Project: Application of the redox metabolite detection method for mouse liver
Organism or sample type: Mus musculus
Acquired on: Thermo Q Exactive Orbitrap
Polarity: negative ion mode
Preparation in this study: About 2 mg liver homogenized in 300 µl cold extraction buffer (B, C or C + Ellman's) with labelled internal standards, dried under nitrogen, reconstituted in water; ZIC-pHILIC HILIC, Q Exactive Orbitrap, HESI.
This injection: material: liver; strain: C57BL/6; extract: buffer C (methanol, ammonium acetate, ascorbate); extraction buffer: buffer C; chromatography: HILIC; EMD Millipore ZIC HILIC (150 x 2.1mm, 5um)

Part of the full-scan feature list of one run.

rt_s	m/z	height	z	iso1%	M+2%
390	149.061	2.3e4	-	-	-
390	401.058	2.2e4	-	-	-
390	80.012	2.1e4	-	-	-
390	206.047	2.0e4	-	-	-
391	254.698	1.6e5	-	-	-
391	145.123	5.2e4	-	-	-
391	556.327	4.0e4	-	-	-
391	177.028	2.2e4	-	-	-
393	836.156	6.2e4	-	-	-
393	116.960	4.6e4	-	-	-
393	242.078	4.5e4	-	-	-
393	105.056	2.2e4	-	-	-
394	417.572	1.5e5	-	-	-
394	221.067	4.3e4	-	-	-
394	267.099	3.2e4	-	-	-
394	123.045	2.0e4	-	-	-
396	383.047	1.2e5	-	-	-
396	189.088	6.7e4	-	-	-
396	162.960	5.7e4	-	-	-
396	255.032	4.9e4	-	-	-
396	405.029	4.4e4	-	-	-
396	91.029	2.2e4	-	-	-
396	180.034	2.0e4	-	-	-
397	234.697	3.1e4	-	-	-
397	113.036	2.9e4	-	-	-
397	93.001	2.8e4	-	-	-
397	151.001	2.4e4	-	-	-
399	294.994	1.8e5	-	-	-
399	75.009	1.5e5	-	-	-
399	344.035	4.4e4	-	-	-
399	391.033	4.1e4	-	-	-
399	223.134	2.8e4	-	-	-
399	262.153	2.8e4	-	-	-
399	149.995	2.4e4	-	-	-
399	173.118	2.3e4	-	-	-
399	163.077	2.2e4	-	-	-
399	157.026	2.0e4	-	-	-
399	340.948	2.0e4	-	-	-
400	293.997	5.8e4	-	-	-
400	125.900	3.6e4	-	-	-
